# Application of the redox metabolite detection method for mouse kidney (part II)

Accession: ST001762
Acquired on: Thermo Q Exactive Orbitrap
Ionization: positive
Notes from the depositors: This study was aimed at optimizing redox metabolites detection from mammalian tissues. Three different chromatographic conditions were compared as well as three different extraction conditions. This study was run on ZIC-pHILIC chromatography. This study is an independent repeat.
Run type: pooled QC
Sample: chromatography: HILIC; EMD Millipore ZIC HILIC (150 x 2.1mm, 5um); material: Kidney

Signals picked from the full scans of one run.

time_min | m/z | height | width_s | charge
8.12 | 269.039 | 9.8e5 | 15 | -
8.14 | 365.174 | 1.9e6 | 15 | 1
8.17 | 259.092 | 4.2e6 | 15 | 1
8.17 | 104.071 | 2.9e6 | 44 | 1
8.17 | 137.046 | 1.7e6 | 6 | -
8.17 | 162.077 | 1.5e6 | 7 | -
8.22 | 314.182 | 3.1e6 | 15 | 1
8.24 | 192.050 | 5.4e6 | 44 | 1
8.24 | 574.095 | 4.9e6 | 15 | 1
8.24 | 212.095 | 4.3e6 | 57 | -
8.24 | 227.114 | 9.9e5 | 13 | 1
8.27 | 276.144 | 9.1e6 | 13 | 1
8.32 | 118.086 | 8.9e6 | 19 | 1
8.34 | 183.086 | 1.0e6 | 18 | -
8.37 | 262.128 | 2.6e6 | 13 | 1
8.39 | 205.068 | 2.6e7 | 19 | 1
8.49 | 248.113 | 2.4e6 | 13 | 1
8.52 | 241.129 | 1.5e7 | 16 | 1
8.52 | 200.103 | 2.5e6 | 16 | 1
8.54 | 214.032 | 2.3e6 | 21 | 1
8.54 | 174.087 | 1.3e6 | 18 | 1
8.54 | 176.128 | 1.3e6 | 16 | 1
8.56 | 263.074 | 1.1e6 | 18 | -
8.59 | 286.140 | 4.1e6 | 18 | 1
8.59 | 232.043 | 3.1e6 | 21 | 1
8.59 | 205.118 | 2.6e6 | 15 | 1
8.61 | 203.053 | 8.1e6 | 16 | 1
8.61 | 219.026 | 1.0e6 | 16 | -
8.61 | 217.068 | 9.6e5 | 15 | -
8.61 | 141.999 | 9.4e5 | 22 | -
8.64 | 191.103 | 4.8e6 | 13 | 1
8.64 | 383.116 | 2.1e6 | 13 | 1
8.66 | 351.158 | 2.9e6 | 16 | 1
8.66 | 174.040 | 1.6e6 | 46 | 1
8.66 | 132.065 | 9.6e5 | 4 | -
8.71 | 441.163 | 3.8e7 | 13 | 1
8.71 | 120.066 | 1.2e7 | 15 | 1
8.74 | 156.077 | 7.9e7 | 13 | 1
8.74 | 165.088 | 5.1e6 | 13 | -
8.74 | 355.068 | 2.3e6 | 13 | 1
8.74 | 110.071 | 2.3e6 | 13 | 1
8.76 | 666.133 | 4.3e6 | 13 | 1
8.76 | 198.097 | 1.6e6 | 25 | -
8.79 | 74.096 | 6.5e6 | 69 | -
8.81 | 90.055 | 2.0e7 | 6 | -
8.81 | 132.066 | 5.5e6 | 18 | 1
8.81 | 306.154 | 2.6e6 | 12 | 1
8.84 | 280.092 | 1.8e7 | 15 | 1
8.84 | 336.087 | 4.0e6 | 16 | -
8.84 | 263.146 | 3.4e6 | 12 | -
8.84 | 296.066 | 3.1e6 | 9 | -
8.84 | 344.147 | 1.3e6 | 10 | -
8.86 | 362.083 | 3.6e6 | 15 | -
8.86 | 446.159 | 1.9e6 | 16 | -
8.86 | 537.195 | 1.4e6 | 10 | -
8.86 | 361.087 | 9.4e5 | 20 | -
8.86 | 350.181 | 9.4e5 | 13 | -
8.88 | 132.077 | 5.5e8 | 20 | 1
8.88 | 90.055 | 2.4e7 | 14 | 1
8.88 | 487.199 | 1.9e6 | 15 | 1
8.88 | 98.983 | 1.2e6 | 10 | -
8.91 | 515.213 | 2.4e7 | 13 | 1
8.93 | 104.107 | 7.4e6 | 9 | -
8.93 | 284.106 | 4.5e6 | 16 | -
8.93 | 247.129 | 2.3e6 | 20 | -
8.93 | 283.109 | 1.4e6 | 17 | -
8.96 | 389.179 | 2.3e7 | 13 | 1
8.96 | 133.074 | 5.8e6 | 20 | -
8.96 | 262.102 | 4.1e6 | 13 | 2
8.96 | 132.072 | 3.9e6 | 14 | -
8.96 | 132.072 | 3.9e6 | 9 | -
8.98 | 114.066 | 3.4e6 | 17 | -
8.98 | 132.036 | 1.3e6 | 20 | -
8.98 | 261.605 | 1.1e6 | 16 | -
8.98 | 232.091 | 1.1e6 | 23 | -
9.00 | 258.110 | 2.8e9 | 20 | 1
9.00 | 230.096 | 2.1e7 | 26 | -
9.00 | 259.107 | 9.1e6 | 19 | -
9.00 | 125.000 | 5.2e6 | 20 | -
9.00 | 605.174 | 5.1e6 | 14 | 1
9.00 | 442.128 | 4.3e6 | 20 | -
9.00 | 184.073 | 3.6e6 | 20 | -
9.00 | 132.081 | 2.7e6 | 17 | -
9.00 | 71.073 | 1.5e6 | 14 | -
9.00 | 86.096 | 1.4e6 | 14 | -
9.00 | 215.070 | 1.0e6 | 10 | -
9.00 | 441.132 | 9.7e5 | 16 | -
9.03 | 104.107 | 8.2e6 | 12 | 1
9.03 | 98.984 | 1.9e6 | 14 | -
9.05 | 258.096 | 2.2e7 | 17 | -
9.05 | 258.098 | 1.7e7 | 17 | -
9.05 | 258.132 | 4.5e6 | 13 | -
9.05 | 258.084 | 3.6e6 | 14 | -
9.05 | 695.133 | 1.7e6 | 13 | 1
9.08 | 258.222 | 3.3e6 | 17 | -
9.08 | 136.062 | 2.8e6 | 22 | -
9.08 | 231.099 | 2.0e6 | 26 | -
9.08 | 71.073 | 1.2e6 | 9 | -
9.08 | 304.150 | 1.0e6 | 17 | -
9.10 | 348.070 | 1.5e8 | 16 | 1
